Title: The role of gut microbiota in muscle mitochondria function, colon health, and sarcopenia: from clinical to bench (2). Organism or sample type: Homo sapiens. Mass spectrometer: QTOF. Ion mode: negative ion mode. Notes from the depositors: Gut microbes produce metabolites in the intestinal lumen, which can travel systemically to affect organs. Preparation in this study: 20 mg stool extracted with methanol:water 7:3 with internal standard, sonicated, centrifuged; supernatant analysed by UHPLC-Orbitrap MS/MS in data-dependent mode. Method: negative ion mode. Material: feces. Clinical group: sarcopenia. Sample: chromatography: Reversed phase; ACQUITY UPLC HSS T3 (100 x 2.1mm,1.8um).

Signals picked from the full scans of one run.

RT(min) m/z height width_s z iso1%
3.73 199.097 4.3e2 37 - -
3.73 145.862 3.1e2 4 - -
3.74 355.104 9.4e2 3 - -
3.76 206.082 8.5e2 3 - -
3.76 135.046 4.5e2 20 - -
3.76 217.850 3.2e2 5 - -
3.77 111.082 9.1e2 2 - -
3.77 374.144 5.0e2 2 - -
3.77 372.128 4.6e2 2 - -
3.78 269.082 7.1e2 10 - -
3.78 400.037 5.8e2 2 - -
3.78 309.134 4.7e2 4 - -
3.78 393.893 3.4e2 12 - -
3.78 983.990 3.2e2 12 - -
3.78 313.072 1.1e3 4 - -
3.78 295.122 1.0e3 3 - -
3.78 244.064 7.2e2 4 - -
3.78 511.053 4.6e2 4 - -
3.79 165.056 1.2e3 3 - -
3.79 315.087 9.3e2 4 - -
3.79 359.077 3.4e2 3 - -
3.80 267.066 5.3e2 15 - -
3.80 461.107 3.7e2 3 - -
3.81 224.826 3.9e2 26 - -
3.81 307.083 3.0e2 3 - -
3.82 195.933 5.2e2 37 - -
3.83 179.118 6.1e2 2 - -
3.83 225.113 4.6e2 5 - -
3.83 141.017 3.9e2 18 - -
3.83 361.093 2.5e2 5 - -
3.83 176.837 9.8e2 21 - -
3.83 179.841 3.9e2 36 - -
3.83 232.060 2.8e2 5 - -
3.84 283.155 4.6e2 3 - -
3.84 189.857 3.1e2 6 - -
3.85 481.243 4.3e2 3 - -
3.86 364.160 8.2e2 3 - -
3.86 428.027 7.9e2 3 - -
3.86 231.123 3.8e2 7 - -
3.87 361.222 9.0e2 6 - -
3.87 195.067 4.3e2 2 - -
3.88 254.067 9.2e2 4 - -
3.88 369.923 8.9e2 2 - -
3.88 371.920 8.8e2 3 - -
3.89 217.108 8.4e2 4 - -
3.89 233.092 7.4e2 2 - -
3.89 325.896 5.2e2 5 - -
3.89 327.894 4.5e2 4 - -
3.89 243.897 3.8e2 11 - -
3.89 981.014 2.9e2 5 - -
3.89 165.913 2.5e2 5 - -
3.90 298.086 6.5e2 2 - -
3.90 408.129 3.5e2 2 - -
3.91 345.133 6.7e2 4 - -
3.91 345.096 3.7e2 3 - -
3.91 305.150 3.1e2 2 - -
3.92 341.066 8.0e2 4 - -
3.93 402.154 8.5e2 5 - -
3.93 406.077 7.4e2 3 - -
3.93 192.958 5.3e2 27 - -
3.93 341.103 2.9e2 3 - -
3.93 157.087 8.5e2 23 - -
3.93 375.107 3.9e2 3 - -
3.93 158.847 3.5e2 11 - -
3.94 307.118 1.1e3 4 - -
3.94 121.066 8.1e2 3 - -
3.94 370.113 4.5e2 5 - -
3.94 385.092 4.3e2 2 - -
3.94 101.061 3.2e2 4 - -
3.95 398.022 1.2e3 3 - -
3.95 372.129 4.7e2 5 - -
3.95 397.106 3.5e2 2 - -
3.95 170.885 3.1e2 9 - -
3.96 107.051 6.0e2 3 - -
3.96 125.097 4.4e2 2 - -
3.96 434.217 4.4e2 2 - -
3.96 955.968 3.6e2 30 - -
3.96 526.283 3.0e2 2 - -
3.97 141.017 3.4e2 5 - -
3.98 415.200 6.1e2 4 - -
3.98 223.841 5.4e2 37 - -
3.98 983.990 3.1e2 23 - -
3.99 238.074 6.5e2 4 - -
3.99 317.113 6.4e2 3 - -
3.99 201.834 5.7e2 39 - -
3.99 111.076 5.0e2 2 - -
3.99 317.034 4.7e2 2 - -
3.99 320.906 4.7e2 2 - -
3.99 276.020 3.4e2 2 - -
4.00 248.092 7.4e2 3 - -
4.00 415.179 7.0e2 3 - -
4.00 241.049 6.3e2 3 - -
4.00 214.030 4.7e2 2 - -
4.00 473.145 4.4e2 2 - -
4.00 298.947 4.3e2 2 - -
4.01 305.150 1.1e3 3 - -
4.01 314.060 4.8e2 3 - -
4.02 300.123 5.3e2 2 - -
4.02 148.077 3.8e2 3 - -
4.02 217.851 3.5e2 4 - -
4.02 363.117 3.2e2 3 - -
4.03 365.079 8.3e2 4 - -
4.03 235.101 3.7e2 2 - -
4.03 489.944 2.8e2 2 - -
4.03 263.059 5.6e2 4 - -
4.03 203.832 4.2e2 31 - -
4.04 981.015 3.1e2 6 - -
4.05 304.118 5.1e2 3 - -
4.06 190.051 6.6e2 4 - -
4.07 421.103 1.1e3 3 1 40
4.07 267.066 1.1e3 3 - -
4.07 218.045 8.0e2 3 - -
4.07 132.046 8.0e2 3 - -
4.07 363.098 5.4e2 3 - -
4.07 437.097 5.1e2 3 - -
4.07 405.108 5.0e2 3 - -
4.07 439.114 4.2e2 3 - -
4.07 234.040 4.0e2 2 - -
4.07 332.925 3.7e2 2 - -
4.07 143.071 3.5e2 6 - -
4.08 236.056 1.1e3 4 - -
4.08 289.043 1.0e3 3 - -
4.08 265.046 9.0e2 3 - -
4.08 262.024 6.4e2 4 - -
4.08 328.042 5.8e2 3 - -
4.08 431.120 5.7e2 2 - -
4.08 286.070 5.3e2 4 - -
4.08 232.060 4.4e2 10 - -
4.08 364.908 4.3e2 2 - -
4.08 347.103 4.2e2 3 - -
4.08 375.098 4.0e2 2 - -
4.08 366.904 3.9e2 3 - -
4.08 160.041 3.4e2 2 - -
4.08 452.110 3.0e2 2 - -
4.08 324.015 6.6e2 3 - -
4.08 191.046 6.2e2 4 - -
4.08 172.040 4.0e2 4 - -
4.08 346.972 3.6e2 3 - -
4.08 377.019 3.1e2 2 - -
4.09 269.082 1.1e3 3 - -
4.09 271.098 4.0e2 3 - -
4.09 378.082 3.7e2 3 - -
4.10 313.071 3.3e2 2 - -
4.11 136.077 4.2e2 3 - -
4.11 375.106 2.8e2 2 - -
4.12 275.141 4.5e2 2 - -
4.13 215.129 5.0e2 57 - -
4.13 271.154 4.1e2 6 - -
4.13 371.137 6.4e2 5 - -
4.13 187.098 3.7e2 14 - -
4.14 303.135 1.1e3 5 - -
4.14 122.894 5.8e2 20 - -
4.14 187.861 4.5e2 17 - -
4.14 398.156 3.8e2 4 - -
4.15 269.045 4.9e2 2 - -
4.15 431.173 4.0e2 2 - -
4.15 229.107 3.7e2 2 - -
4.16 289.165 8.7e2 2 - -
4.16 392.098 7.9e2 4 - -
4.16 285.113 6.2e2 3 - -
4.16 365.080 4.5e2 2 - -
4.16 427.070 4.2e2 2 - -
4.17 367.212 4.9e2 2 - -
4.17 239.129 4.7e2 2 - -
4.17 402.155 4.5e2 2 - -
4.17 222.831 4.1e2 12 - -
4.17 243.897 3.6e2 14 - -
4.18 385.092 5.3e2 3 - -
4.18 170.884 3.8e2 28 - -
4.19 287.149 4.5e2 4 - -
4.19 158.847 3.7e2 18 - -
4.20 231.124 8.0e2 3 - -
4.20 378.083 6.1e2 5 - -
4.20 195.933 4.8e2 36 - -
4.20 310.130 3.9e2 2 - -
4.21 313.071 7.6e2 6 - -
4.21 305.150 6.6e2 2 - -
4.21 399.148 3.6e2 2 - -
4.21 245.139 2.6e2 2 - -
4.22 301.143 7.1e2 3 - -
4.22 317.111 3.7e2 7 - -
4.22 337.121 3.6e2 2 - -
4.22 364.139 3.5e2 2 - -
4.22 258.819 3.1e2 3 - -
4.23 269.082 8.6e2 6 - -
4.23 345.154 4.5e2 2 - -
4.23 194.955 2.5e2 6 - -
4.23 179.841 4.3e2 35 - -
4.23 222.833 4.1e2 4 - -
4.23 267.066 3.5e2 5 - -
4.23 311.055 3.2e2 8 - -
4.24 197.903 4.7e2 13 - -
4.25 213.113 3.7e2 36 - -
4.25 198.907 3.1e2 12 - -
4.25 145.863 2.6e2 3 - -
4.26 223.102 3.8e2 2 - -
4.27 262.025 3.2e2 2 - -
4.28 378.118 7.3e2 3 - -
4.28 259.049 7.3e2 3 - -
4.28 183.064 5.9e2 2 - -
